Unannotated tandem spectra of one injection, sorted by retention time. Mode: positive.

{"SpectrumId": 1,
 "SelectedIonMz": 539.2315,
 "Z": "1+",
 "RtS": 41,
 "peaks": [[539.2318,100],[456.2764,8],[421.1684,10],[361.1469,11],[346.0872,8],[319.1360,24],[295.1124,9],[252.7824,6],[115.0591,6],[96.1110,6],[72.0815,7],[67.9768,6],[62.0606,6]]}

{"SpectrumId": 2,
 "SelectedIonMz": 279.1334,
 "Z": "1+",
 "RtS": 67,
 "peaks": [[209.9431,41],[196.1084,39],[195.1128,70],[136.0758,63],[129.1026,55],[120.0815,60],[110.0721,35],[101.0604,37],[86.0970,72],[84.0813,82],[72.0814,100],[62.0837,31],[60.0255,33],[55.0549,38]]}

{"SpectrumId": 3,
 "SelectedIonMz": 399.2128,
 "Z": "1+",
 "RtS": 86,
 "peaks": [[399.2126,100],[299.1616,10],[187.1086,11],[129.1033,5],[101.0603,5],[90.9618,3],[86.0970,5],[84.0818,6],[70.0660,13],[68.8929,4],[63.9519,4]]}

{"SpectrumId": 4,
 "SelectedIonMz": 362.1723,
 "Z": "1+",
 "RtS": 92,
 "peaks": [[362.1707,100],[310.1822,8],[302.1736,5],[262.1184,12],[224.8396,5],[198.2517,5],[175.9036,4],[129.1027,7],[101.0602,6],[86.0969,12],[84.0812,9],[72.0815,5],[70.0657,4]]}

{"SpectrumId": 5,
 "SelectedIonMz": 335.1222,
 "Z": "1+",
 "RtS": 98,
 "peaks": [[335.1225,100],[326.8910,8],[310.2030,12],[309.1518,6],[275.0995,23],[193.8745,8],[88.9750,7],[86.0970,15],[84.0814,15],[70.0658,13],[66.0564,6]]}

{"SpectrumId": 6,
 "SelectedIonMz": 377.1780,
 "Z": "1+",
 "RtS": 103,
 "peaks": [[377.1768,100],[357.1572,5],[288.1356,8],[260.1400,12],[187.0870,6],[180.0242,5],[132.0808,9],[129.1025,6],[129.0665,7],[127.9263,5],[120.0810,11],[84.0814,11],[70.0661,5],[54.0690,4]]}

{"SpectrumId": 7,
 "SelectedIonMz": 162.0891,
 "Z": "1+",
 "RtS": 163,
 "peaks": [[162.0899,100],[144.0446,6],[119.0861,7],[118.0658,20],[105.0699,8],[95.8939,7]]}

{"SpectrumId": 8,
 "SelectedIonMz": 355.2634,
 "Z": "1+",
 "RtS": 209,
 "peaks": [[355.2641,100],[337.2536,14],[245.1535,9],[213.1643,12],[199.1486,6],[182.0812,6],[159.1176,11],[147.1169,19],[139.1128,8],[133.1011,16],[131.0857,8],[126.0917,9],[124.0764,10],[121.1017,11],[121.0645,8],[109.1017,13],[107.0859,12],[105.0704,12],[95.0860,15],[93.0704,13],[86.0969,8],[84.0814,17],[83.0861,8],[81.0705,15],[71.0499,6],[71.0351,5],[69.0704,11],[67.0549,10],[65.9379,5]]}

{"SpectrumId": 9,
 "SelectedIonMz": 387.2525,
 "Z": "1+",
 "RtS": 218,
 "peaks": [[387.2555,100],[369.2410,38],[351.2321,40],[333.2201,14],[327.2299,20],[286.1917,16],[227.1428,15],[216.1954,22],[213.1630,15],[199.1486,13],[198.1876,14],[166.0865,18],[164.0691,16],[159.1167,20],[157.0999,13],[145.1018,24],[135.1169,16],[126.0914,34],[124.0760,45],[121.1017,29],[120.0812,19],[107.0861,17],[105.0700,16],[95.0497,15],[93.0698,15],[91.0547,13],[84.0814,14],[83.0859,22],[81.0705,28],[69.0705,23],[60.0451,19],[55.0552,15]]}

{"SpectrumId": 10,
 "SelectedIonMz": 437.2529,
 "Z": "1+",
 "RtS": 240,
 "peaks": [[437.2478,100],[419.2914,13],[419.2407,11],[401.2314,10],[391.2992,5],[374.2668,6],[365.2100,5],[316.3190,5],[269.1344,9],[227.1253,10],[219.1365,6],[215.0636,5],[175.1113,7],[169.1019,6],[161.1319,5],[149.0965,6],[145.1015,9],[135.1172,8],[133.1017,7],[131.0852,6],[130.1180,5],[119.0862,7],[111.0440,6],[109.1012,7],[107.0858,10],[101.0598,8],[95.0857,12],[93.0705,6],[93.0119,5],[85.0652,7],[84.0814,13],[83.0861,7],[81.0705,14],[69.0704,9],[67.0548,5],[55.0551,4]]}

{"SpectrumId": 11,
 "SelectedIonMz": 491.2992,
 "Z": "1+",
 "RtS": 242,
 "peaks": [[491.2982,100],[473.2873,18],[431.3396,10],[391.7131,7],[310.2096,10],[223.8167,7],[173.1316,8],[172.0285,7],[163.1118,8],[161.1319,8],[155.9924,7],[133.1010,10],[109.1018,7],[105.0703,7],[81.0709,8],[70.0658,8],[53.0579,5],[52.9274,7]]}

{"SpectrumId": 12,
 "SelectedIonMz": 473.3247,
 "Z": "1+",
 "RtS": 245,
 "peaks": [[473.3236,100],[455.3102,8],[310.2347,8],[310.2028,7],[185.1350,6],[180.1027,13],[168.1027,7],[145.1014,8],[142.9396,6],[126.0918,9],[123.1175,6],[121.1018,7],[111.0810,6],[109.1017,10],[107.0854,6],[105.0713,5],[95.0865,6],[86.0966,6],[84.0814,7],[81.0707,8],[70.0659,7],[55.0551,6]]}

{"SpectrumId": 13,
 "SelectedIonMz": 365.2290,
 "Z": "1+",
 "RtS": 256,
 "peaks": [[365.2302,100],[329.2470,5],[311.2005,4],[305.2088,10],[213.0380,3],[209.1336,5],[161.1326,5],[159.1171,4],[147.1163,6],[135.1176,3],[133.1013,4],[121.1018,5],[107.0859,5],[95.0859,5],[93.0707,6],[84.0812,6],[83.0861,6],[79.0552,6],[77.9906,4],[72.0816,3],[71.0499,4],[67.0551,3],[63.0478,3],[55.0551,3]]}

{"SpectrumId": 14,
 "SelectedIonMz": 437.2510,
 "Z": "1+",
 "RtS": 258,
 "peaks": [[437.2487,100],[383.2596,9],[276.1962,15],[217.1549,6],[204.1752,9],[171.1171,7],[149.0960,7],[147.1167,10],[123.1174,6],[121.1012,12],[119.0854,11],[107.0858,7],[95.0860,12],[81.0706,10],[69.0704,9],[67.0550,7],[55.0551,5]]}

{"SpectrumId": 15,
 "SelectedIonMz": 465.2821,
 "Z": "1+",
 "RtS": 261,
 "peaks": [[465.2802,100],[429.2620,10],[357.7839,5],[297.1656,11],[256.9631,6],[184.0804,5],[181.0972,4],[143.0869,5],[135.0801,8],[133.1017,6],[95.0860,9],[93.0705,7],[81.0703,10],[67.0552,5],[57.0705,4]]}

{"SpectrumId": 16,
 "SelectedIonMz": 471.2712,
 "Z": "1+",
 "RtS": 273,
 "peaks": [[471.2666,100],[453.9639,5],[412.2025,7],[363.9030,6],[361.0750,5],[346.1845,14],[345.1794,10],[325.0809,6],[278.1483,9],[203.1446,6],[199.1485,5],[187.1472,6],[173.1324,8],[166.0859,6],[156.0763,8],[145.1012,6],[131.0855,7],[125.1597,6],[123.0804,7],[121.1013,9],[119.0856,8],[113.0963,6],[110.0714,8],[109.1016,8],[107.0860,10],[105.0703,8],[95.0860,13],[81.0704,8],[69.9261,5],[69.0706,8],[67.0549,5]]}

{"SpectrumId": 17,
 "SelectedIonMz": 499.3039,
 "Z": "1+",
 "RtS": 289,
 "peaks": [[499.2965,100],[425.9622,8],[363.9954,8],[159.1170,7],[115.1576,9],[95.0864,9],[91.0550,10],[84.0819,11],[81.0709,14],[79.0549,9],[67.0550,8]]}

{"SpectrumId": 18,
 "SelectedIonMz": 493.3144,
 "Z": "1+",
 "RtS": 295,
 "peaks": [[493.3138,100],[475.3075,11],[429.2060,13],[411.1958,13],[331.0824,9],[266.8637,8],[212.2295,7],[195.8119,6],[149.9878,6],[109.1015,6],[97.0647,6],[95.0860,8],[81.0707,13],[69.0704,6]]}

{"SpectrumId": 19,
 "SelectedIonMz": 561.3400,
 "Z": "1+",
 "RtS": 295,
 "peaks": [[561.3400,100],[339.1781,16],[169.0333,47],[152.0063,14],[91.9751,5]]}

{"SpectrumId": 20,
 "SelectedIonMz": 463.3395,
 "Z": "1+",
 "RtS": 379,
 "peaks": [[463.3412,100],[445.3298,12],[232.8929,6],[121.1009,7],[119.0863,7],[95.0861,8],[94.0705,7],[55.0550,7]]}

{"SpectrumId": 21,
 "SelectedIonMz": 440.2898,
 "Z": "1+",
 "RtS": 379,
 "peaks": [[440.2898,100],[310.2559,8],[277.2145,13],[263.0217,7],[203.1792,9],[191.1796,7],[186.0652,8],[109.1017,8],[95.0864,10],[81.0704,12],[60.9789,6]]}

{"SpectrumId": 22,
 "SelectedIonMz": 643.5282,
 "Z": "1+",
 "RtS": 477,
 "peaks": [[536.6133,19],[365.2661,100],[323.2565,60],[62.8852,13]]}

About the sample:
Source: Homo sapiens
MS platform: Q Exactive
Study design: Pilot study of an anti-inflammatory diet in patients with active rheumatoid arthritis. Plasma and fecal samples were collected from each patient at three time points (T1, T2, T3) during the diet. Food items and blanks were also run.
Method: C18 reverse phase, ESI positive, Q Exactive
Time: visit T2
Material: feces
Clinical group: rheumatoid arthritis
Treatment: anti-inflammatory diet
Extract: methanol-water (1:1)
Project: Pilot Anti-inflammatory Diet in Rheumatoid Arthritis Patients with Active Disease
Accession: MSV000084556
